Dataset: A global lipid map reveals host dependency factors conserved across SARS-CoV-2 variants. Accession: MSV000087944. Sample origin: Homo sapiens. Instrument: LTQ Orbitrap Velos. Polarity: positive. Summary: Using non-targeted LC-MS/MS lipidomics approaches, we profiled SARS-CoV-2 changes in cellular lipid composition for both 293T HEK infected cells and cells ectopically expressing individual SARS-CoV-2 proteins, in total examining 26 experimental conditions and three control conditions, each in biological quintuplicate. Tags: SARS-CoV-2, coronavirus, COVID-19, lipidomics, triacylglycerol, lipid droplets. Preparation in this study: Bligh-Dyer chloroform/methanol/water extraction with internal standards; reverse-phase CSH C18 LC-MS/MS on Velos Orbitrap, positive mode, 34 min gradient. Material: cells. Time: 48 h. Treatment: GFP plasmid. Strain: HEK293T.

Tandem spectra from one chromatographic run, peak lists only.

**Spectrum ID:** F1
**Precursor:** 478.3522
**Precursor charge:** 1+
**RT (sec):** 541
102.1339 : 71
110.0208 : 5
167.9217 : 6
209.2376 : 7
231.1917 : 10
282.0240 : 8
293.2436 : 21
299.2331 : 8
301.2719 : 20
340.3386 : 9
345.9184 : 17
374.4015 : 8
376.7357 : 24
377.4055 : 50
379.1916 : 7
383.2602 : 8
403.6713 : 5
411.0685 : 6
415.4951 : 5
418.4995 : 8
419.2372 : 8
420.4518 : 27
421.3126 : 7
434.4406 : 6
436.3376 : 6
442.3822 : 7
460.3614 : 100
461.4220 : 12

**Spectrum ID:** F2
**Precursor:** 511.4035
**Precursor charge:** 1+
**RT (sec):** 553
185.1339 : 29
199.1526 : 8
256.1606 : 9
365.3674 : 100
367.4089 : 8
436.4755 : 18
453.4685 : 4
493.4012 : 6
494.4464 : 11

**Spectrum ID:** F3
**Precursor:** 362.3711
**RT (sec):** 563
268.3151 : 35
269.3329 : 100
270.3337 : 13
344.3728 : 6

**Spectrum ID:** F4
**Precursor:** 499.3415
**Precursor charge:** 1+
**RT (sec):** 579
186.1351 : 18
187.1970 : 21
213.1147 : 22
243.1817 : 22
279.1459 : 24
305.3242 : 13
312.3030 : 14
313.3245 : 15
315.2215 : 15
337.2254 : 46
345.3892 : 22
348.3728 : 16
353.1782 : 13
359.1767 : 37
368.4451 : 14
399.4634 : 19
438.6862 : 50
439.4117 : 14
441.3061 : 65
442.2548 : 17
456.3914 : 13
461.2300 : 14
463.4892 : 28
464.2947 : 25
467.1177 : 31
480.5369 : 21
481.3638 : 100
482.4298 : 68

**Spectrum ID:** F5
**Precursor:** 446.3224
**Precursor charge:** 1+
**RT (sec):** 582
268.2650 : 100
311.3074 : 12
446.3224 : 36

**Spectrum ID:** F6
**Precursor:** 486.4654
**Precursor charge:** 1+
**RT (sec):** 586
120.8494 : 6
140.0644 : 7
279.1909 : 6
292.1893 : 9
297.2693 : 5
328.3170 : 18
329.2429 : 6
330.2340 : 6
359.2372 : 11
360.1850 : 10
364.3939 : 6
382.3194 : 11
385.4142 : 100
389.4303 : 16
401.2838 : 9
404.2997 : 18
405.1627 : 13
410.4498 : 5
413.2736 : 6
425.2391 : 6
427.2499 : 11
429.1024 : 11
441.3821 : 13
445.3547 : 6
451.4204 : 11
454.3862 : 7
468.4591 : 66
469.3979 : 24

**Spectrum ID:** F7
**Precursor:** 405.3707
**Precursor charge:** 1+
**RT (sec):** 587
88.9125 : 12
133.1124 : 22
141.1544 : 5
177.0834 : 13
193.1294 : 6
195.0911 : 100
211.2336 : 7
224.8793 : 4
238.1374 : 6
249.0909 : 8
255.3166 : 5
259.1386 : 9
262.2304 : 16
280.1915 : 5
299.2837 : 15
322.9031 : 4
327.1532 : 58
343.2744 : 8
345.2369 : 5
346.2744 : 7
347.4301 : 5
359.3346 : 9
369.3619 : 16
373.7335 : 5
375.3828 : 4
387.3075 : 49
388.3391 : 10

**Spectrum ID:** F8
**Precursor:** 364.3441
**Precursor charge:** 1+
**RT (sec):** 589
272.3153 : 13
347.3965 : 100

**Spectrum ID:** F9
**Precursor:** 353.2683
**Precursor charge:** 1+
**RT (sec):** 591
125.8980 : 1
128.9543 : 2
138.0893 : 1
142.1189 : 1
142.1694 : 1
142.9392 : 1
144.8786 : 1
159.0981 : 1
176.2199 : 1
180.9112 : 1
200.9053 : 1
209.2436 : 1
240.9136 : 1
281.2615 : 2
322.3120 : 2
349.1610 : 1
353.2678 : 100

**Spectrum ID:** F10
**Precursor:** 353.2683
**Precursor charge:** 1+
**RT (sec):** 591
84.9939 : 7
114.0908 : 7
119.1618 : 6
121.1395 : 11
123.1162 : 12
143.1238 : 10
150.9795 : 7
161.1155 : 8
179.1266 : 5
186.2242 : 12
199.0979 : 5
203.2065 : 5
210.0754 : 8
240.2784 : 6
263.1782 : 10
275.2555 : 9
279.2495 : 23
281.3420 : 50
293.3449 : 31
294.1947 : 5
295.1505 : 7
309.2668 : 17
310.3863 : 21
317.3840 : 26
321.2124 : 10
325.3899 : 18
334.3557 : 16
335.3625 : 100

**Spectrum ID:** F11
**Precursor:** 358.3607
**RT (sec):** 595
89.0104 : 19
115.1141 : 100
116.1412 : 52
129.1450 : 25
131.1576 : 49
147.1770 : 52
148.1778 : 23
312.7153 : 48
326.7686 : 21

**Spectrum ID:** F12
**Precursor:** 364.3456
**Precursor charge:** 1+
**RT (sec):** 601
253.3064 : 8
254.3142 : 21
271.3420 : 21
272.3090 : 100
289.3609 : 6
290.2913 : 64
345.3942 : 15
346.3602 : 53

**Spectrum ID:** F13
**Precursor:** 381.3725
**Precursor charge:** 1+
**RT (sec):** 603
96.1316 : 53
97.1014 : 52
98.1157 : 49
128.9540 : 100
150.8508 : 49
187.1241 : 48
194.8636 : 48
202.8499 : 51
206.0330 : 53
209.9687 : 46
252.2506 : 52
328.3590 : 52

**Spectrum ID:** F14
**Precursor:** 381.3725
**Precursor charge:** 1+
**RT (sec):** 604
307.3343 : 5
346.3726 : 26
363.4174 : 37
364.4046 : 100

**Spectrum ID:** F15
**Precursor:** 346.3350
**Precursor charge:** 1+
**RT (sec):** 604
81.0472 : 4
111.1203 : 5
121.0787 : 12
135.0388 : 10
149.0321 : 6
150.1191 : 4
253.3126 : 14
254.2887 : 40
270.3361 : 7
271.2972 : 37
272.3157 : 100
290.3179 : 17
328.3608 : 9

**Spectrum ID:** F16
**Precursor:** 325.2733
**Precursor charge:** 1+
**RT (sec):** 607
324.1770 : 1
324.2794 : 1
324.2973 : 1
324.3281 : 50
324.9909 : 1
325.2736 : 100
325.3263 : 14

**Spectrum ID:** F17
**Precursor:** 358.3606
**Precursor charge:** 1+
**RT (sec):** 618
115.1035 : 33
130.0247 : 7
145.1632 : 7
147.1104 : 10
268.2935 : 29
269.2699 : 41
283.2741 : 8
284.2404 : 4
296.3445 : 24
297.3063 : 63
298.3663 : 5
326.3298 : 4
339.3624 : 100
340.3695 : 54
341.1311 : 5

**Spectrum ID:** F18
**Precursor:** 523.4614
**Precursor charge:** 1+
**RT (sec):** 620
199.0920 : 5
201.0952 : 21
296.2590 : 20
379.3471 : 8
381.3585 : 100
448.4287 : 6

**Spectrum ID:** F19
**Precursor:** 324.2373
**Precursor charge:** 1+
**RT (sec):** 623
135.0812 : 100
324.2374 : 21

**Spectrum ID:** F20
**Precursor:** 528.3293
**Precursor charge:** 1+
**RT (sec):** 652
121.0952 : 7
130.9790 : 100
197.0338 : 47
207.1195 : 11
209.1249 : 20
223.1849 : 5
225.0972 : 51
251.2344 : 11
287.2044 : 5
301.2279 : 69
309.1749 : 5
310.3362 : 7
311.3030 : 4
329.0670 : 17
392.9602 : 5
405.1911 : 43
468.0532 : 4
470.3906 : 4
509.3977 : 36
510.5270 : 30
511.4052 : 5
519.1393 : 43
519.9185 : 4

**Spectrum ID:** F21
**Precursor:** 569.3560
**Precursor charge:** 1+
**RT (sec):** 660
487.2575 : 100
488.3260 : 9
511.4521 : 13
551.5967 : 13
552.5870 : 9

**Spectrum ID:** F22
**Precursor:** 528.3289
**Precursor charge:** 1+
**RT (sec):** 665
121.0172 : 5
130.9948 : 84
147.0443 : 4
197.0389 : 29
207.0994 : 11
209.0736 : 100
223.0912 : 7
225.0615 : 65
251.0904 : 47
287.1008 : 5
301.1462 : 52
303.1308 : 7
327.2700 : 6
329.1333 : 34
355.2004 : 7
392.9993 : 6
405.2090 : 90
509.4019 : 21
510.4564 : 12
511.4308 : 4
519.0325 : 53
519.9341 : 5

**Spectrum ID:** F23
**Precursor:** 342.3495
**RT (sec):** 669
105.8940 : 43
123.9268 : 44
141.9183 : 39
150.8171 : 38
283.2659 : 90
300.3299 : 100
324.0139 : 48
324.3290 : 46

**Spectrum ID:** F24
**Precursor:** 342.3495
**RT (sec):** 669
82.0828 : 6
88.0956 : 15
97.0820 : 5
112.0999 : 9
120.0910 : 7
128.1174 : 5
134.1763 : 12
138.0135 : 15
167.1953 : 12
173.1026 : 18
183.2177 : 6
200.2502 : 8
208.2091 : 6
210.2083 : 20
235.2002 : 22
244.2957 : 5
245.2176 : 7
257.2899 : 4
258.0873 : 8
264.2827 : 16
282.3261 : 100
283.3098 : 75
286.3234 : 17
297.2084 : 13
310.2745 : 5
315.3709 : 10

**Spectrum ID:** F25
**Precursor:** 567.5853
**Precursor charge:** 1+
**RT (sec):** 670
195.2222 : 4
284.3020 : 100
285.1461 : 7
299.0903 : 5
400.4899 : 5
406.3207 : 5
429.4579 : 16
485.1694 : 10
492.7520 : 5
507.5741 : 8
508.8010 : 5
509.5452 : 11
521.4807 : 5
549.4562 : 40
550.4247 : 13
556.0242 : 4

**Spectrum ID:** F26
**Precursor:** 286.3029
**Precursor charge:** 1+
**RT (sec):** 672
158.1479 : 4
217.1551 : 6
218.1622 : 4
227.1782 : 12
232.7779 : 10
240.2738 : 100
258.2628 : 15

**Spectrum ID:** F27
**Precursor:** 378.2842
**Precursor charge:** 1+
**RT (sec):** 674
100.1126 : 87
135.0812 : 100
378.2855 : 21

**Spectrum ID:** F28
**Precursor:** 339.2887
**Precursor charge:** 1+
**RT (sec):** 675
79.0419 : 8
81.0444 : 7
84.0733 : 13
88.0722 : 38
121.1304 : 10
122.1244 : 7
123.1087 : 10
129.0515 : 7
135.1396 : 12
137.1024 : 12
149.0876 : 24
165.0680 : 17
183.1856 : 6
214.1879 : 6
227.1377 : 7
229.1953 : 9
238.1246 : 6
247.2458 : 51
266.2718 : 11
279.3147 : 16
283.3511 : 15
293.3169 : 9
296.3384 : 41
303.3684 : 25
306.8533 : 8
321.2877 : 100
322.3761 : 40
323.1058 : 7

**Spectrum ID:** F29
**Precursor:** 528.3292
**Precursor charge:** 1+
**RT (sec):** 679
121.0812 : 6
129.1303 : 4
131.0279 : 100
197.1281 : 44
207.1814 : 11
209.0520 : 7
223.0962 : 10
225.1159 : 58
251.1585 : 42
301.1546 : 47
303.2140 : 6
327.1660 : 7
329.2872 : 10
355.4196 : 12
371.2650 : 8
405.2683 : 53
441.5154 : 5
445.3288 : 5
446.2827 : 4
470.5442 : 5
509.5371 : 7
510.4848 : 14
511.4758 : 6
519.2953 : 34

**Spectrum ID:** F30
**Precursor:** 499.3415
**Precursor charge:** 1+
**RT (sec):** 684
229.2642 : 16
233.8789 : 13
237.0409 : 11
247.1854 : 15
285.2416 : 10
289.0601 : 11
295.2076 : 58
327.2872 : 11
331.1469 : 11
332.2894 : 37
355.3570 : 14
383.1355 : 12
399.2999 : 12
416.3401 : 17
417.3964 : 43
425.3931 : 12
431.3357 : 16
435.8365 : 10
438.2422 : 14
439.4185 : 49
441.3316 : 40
454.3561 : 18
463.2382 : 10
471.5674 : 12
480.5057 : 41
481.3173 : 72
482.4683 : 100
489.9281 : 11

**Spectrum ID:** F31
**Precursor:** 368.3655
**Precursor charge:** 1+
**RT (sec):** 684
123.1245 : 6
144.1225 : 5
225.1847 : 5
241.3034 : 5
269.1214 : 100
269.9403 : 5
309.2784 : 46
310.1553 : 6
325.1721 : 5
351.2444 : 7

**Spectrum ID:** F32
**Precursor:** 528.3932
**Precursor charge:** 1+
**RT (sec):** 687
92.8728 : 22
105.0708 : 76
129.9026 : 25
135.0824 : 45
184.0757 : 27
295.1750 : 100
301.7440 : 29
331.1294 : 25
343.3007 : 24
350.2345 : 26
371.1679 : 23
382.1604 : 24
408.0259 : 24

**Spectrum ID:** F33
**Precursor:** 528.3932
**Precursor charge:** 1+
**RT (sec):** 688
295.2075 : 100
296.1733 : 6
301.2477 : 4
328.3347 : 7
330.1712 : 6
388.2177 : 6
428.2700 : 4
440.4097 : 5
441.3159 : 21
445.3178 : 11
446.5201 : 4
470.6861 : 5
500.5642 : 6
510.6045 : 23
511.5385 : 20
519.1986 : 47
519.9922 : 8

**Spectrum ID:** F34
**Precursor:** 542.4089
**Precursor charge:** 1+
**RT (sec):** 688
283.9667 : 5
295.3002 : 100
325.1741 : 7
430.1126 : 6
455.3824 : 6
457.3872 : 9
460.2157 : 4
461.0522 : 10
482.4989 : 8
484.4419 : 10
491.5802 : 4
497.5546 : 4
501.7667 : 5
506.3563 : 4
507.3317 : 5
510.3006 : 5
524.4323 : 19
525.2608 : 18

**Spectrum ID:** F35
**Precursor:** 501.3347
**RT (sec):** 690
92.1284 : 87
92.9232 : 91
121.9010 : 89
130.1115 : 76
134.0028 : 79
178.8722 : 83
192.0089 : 80
217.0691 : 81
219.0354 : 94
266.2185 : 85
309.7560 : 86
324.0249 : 81
327.2572 : 99
391.2784 : 100
415.3340 : 97
440.1872 : 99
458.7260 : 94

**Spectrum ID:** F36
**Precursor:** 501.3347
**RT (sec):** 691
123.1622 : 10
170.2047 : 11
197.1123 : 9
217.2612 : 9
238.0379 : 11
240.2236 : 10
263.1523 : 11
265.2611 : 15
273.2144 : 14
295.2484 : 35
296.3095 : 57
307.0583 : 12
311.1766 : 9
329.1662 : 17
358.2377 : 11
369.3492 : 15
397.2430 : 24
410.3348 : 9
418.9671 : 34
427.2935 : 10
441.2865 : 37
465.3724 : 11
470.4297 : 18
471.5146 : 9
482.3882 : 36
483.3759 : 100
484.3824 : 20
492.4611 : 33

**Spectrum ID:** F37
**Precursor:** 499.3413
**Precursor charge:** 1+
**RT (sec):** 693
95.0613 : 64
164.9221 : 79
192.0744 : 65
197.9119 : 100
346.9243 : 72
375.2823 : 79
464.4601 : 72
489.4456 : 79

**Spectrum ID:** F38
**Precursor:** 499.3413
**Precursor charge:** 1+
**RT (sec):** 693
128.0825 : 12
129.1399 : 17
165.1507 : 9
181.1471 : 9
188.1513 : 14
235.1638 : 10
279.2178 : 8
295.2633 : 31
297.1367 : 9
305.2459 : 44
309.3295 : 11
332.2780 : 100
350.6863 : 19
357.1991 : 32
367.2067 : 48
373.3586 : 11
379.3445 : 38
393.3677 : 8
395.1674 : 18
397.1993 : 15
398.4187 : 18
414.1708 : 29
417.2703 : 50
425.1610 : 17
431.3976 : 12
439.3440 : 15
481.4977 : 65
482.5828 : 72

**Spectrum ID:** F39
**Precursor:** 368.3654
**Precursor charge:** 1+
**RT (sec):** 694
133.0379 : 11
151.1907 : 5
165.1542 : 5
208.2389 : 6
228.2221 : 7
247.9700 : 5
256.1386 : 5
259.2903 : 5
262.1955 : 7
265.1490 : 5
286.2233 : 10
288.2877 : 5
305.1971 : 4
308.1271 : 4
309.3289 : 81
324.3813 : 100
326.9633 : 14
332.3124 : 15
351.3133 : 46

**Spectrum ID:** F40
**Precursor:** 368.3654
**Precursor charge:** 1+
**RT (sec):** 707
120.9900 : 6
130.0361 : 8
151.1281 : 8
163.1662 : 8
165.1895 : 6
173.0526 : 5
182.0084 : 9
199.9287 : 15
207.1771 : 5
227.2020 : 9
234.1510 : 5
242.2767 : 10
265.2216 : 11
274.1864 : 8
279.1923 : 11
282.9153 : 14
286.1901 : 14
293.7782 : 5
298.2400 : 16
307.1680 : 8
308.1568 : 8
309.3182 : 100
324.3953 : 35
327.1787 : 13
332.3879 : 11
336.2860 : 5
350.4277 : 53
351.2747 : 50

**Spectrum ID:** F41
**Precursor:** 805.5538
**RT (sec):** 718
413.2857 : 62
414.2688 : 100
415.2601 : 61

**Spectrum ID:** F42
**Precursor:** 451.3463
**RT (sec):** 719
171.1714 : 6
198.9782 : 7
214.2340 : 7
224.2732 : 6
251.2190 : 6
263.2396 : 6
305.2331 : 6
307.2538 : 11
325.2209 : 5
337.1446 : 8
351.3389 : 18
361.2534 : 6
362.3750 : 13
363.2336 : 7
365.3725 : 8
369.1618 : 57
373.3239 : 8
383.2171 : 17
391.0860 : 53
392.3056 : 100
393.1426 : 20
415.2141 : 11
419.3231 : 14
420.3199 : 6
423.2056 : 7
433.3499 : 87
434.3768 : 11
435.0099 : 8

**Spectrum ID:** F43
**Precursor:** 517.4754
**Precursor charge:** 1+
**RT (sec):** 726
219.1755 : 70
268.2651 : 15
299.3074 : 100

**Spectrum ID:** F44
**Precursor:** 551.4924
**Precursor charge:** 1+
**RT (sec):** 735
91.0065 : 6
94.0662 : 18
97.1024 : 6
109.9100 : 7
111.9110 : 7
167.8589 : 7
171.9900 : 7
209.8019 : 7
215.9948 : 7
261.0267 : 7
293.2602 : 100
324.0015 : 6
325.2216 : 7
464.1358 : 7
484.7455 : 7
541.1350 : 8

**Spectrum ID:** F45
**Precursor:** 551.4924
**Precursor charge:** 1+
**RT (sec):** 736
475.4025 : 24
493.3973 : 100

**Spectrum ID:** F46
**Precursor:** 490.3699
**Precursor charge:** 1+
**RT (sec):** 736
266.0304 : 17
296.2017 : 26
307.2323 : 15
310.2902 : 20
323.3339 : 33
341.1894 : 20
342.2722 : 40
356.3874 : 53
357.2997 : 26
360.2780 : 10
371.2473 : 38
377.7898 : 11
388.3376 : 37
395.4722 : 27
403.2672 : 13
405.2854 : 10
408.1433 : 16
409.0609 : 56
414.4927 : 18
416.4497 : 14
430.3785 : 24
432.3481 : 15
447.6671 : 10
455.4987 : 29
469.2968 : 9
471.8206 : 83
472.5346 : 100
473.3479 : 64

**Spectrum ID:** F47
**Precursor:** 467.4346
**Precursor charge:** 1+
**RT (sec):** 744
262.2827 : 16
281.1968 : 15
293.2090 : 33
295.2033 : 13
311.3384 : 17
323.2945 : 34
330.9334 : 18
335.2609 : 31
346.3819 : 14
347.3190 : 47
351.3194 : 15
360.4335 : 16
379.3178 : 18
381.0794 : 62
384.4083 : 27
385.2138 : 63
393.0233 : 21
404.3601 : 16
406.3893 : 15
407.3594 : 100
409.3024 : 79
421.4775 : 14
422.3511 : 27
425.5200 : 13
449.2770 : 52
450.3569 : 55
451.1846 : 22
458.7541 : 34

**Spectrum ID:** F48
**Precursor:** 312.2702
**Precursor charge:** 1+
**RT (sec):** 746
128.9539 : 1
258.2396 : 1
269.2680 : 2
283.2831 : 1
312.2714 : 100

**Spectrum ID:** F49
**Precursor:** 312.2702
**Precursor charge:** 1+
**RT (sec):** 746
70.0236 : 11
81.0748 : 15
135.0475 : 17
138.1006 : 13
140.0868 : 8
165.0186 : 8
177.1744 : 8
183.1385 : 7
188.2304 : 8
199.2113 : 11
200.2008 : 7
209.0660 : 13
213.1718 : 7
219.2542 : 16
227.2877 : 10
228.1497 : 6
230.0721 : 17
237.2778 : 8
239.0549 : 10
240.1787 : 12
252.3041 : 12
254.1886 : 8
256.3110 : 15
266.2081 : 8
269.3023 : 100
270.0856 : 9
282.3364 : 32
295.1742 : 48

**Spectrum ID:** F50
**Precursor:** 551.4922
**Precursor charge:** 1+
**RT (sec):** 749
201.1016 : 22
324.3456 : 18
407.4149 : 7
409.4018 : 100
476.4866 : 6

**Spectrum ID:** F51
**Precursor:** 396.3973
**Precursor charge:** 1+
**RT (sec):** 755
109.9370 : 76
126.1069 : 81
187.2027 : 80
219.2251 : 81
310.1137 : 87
317.1045 : 100
347.9879 : 84
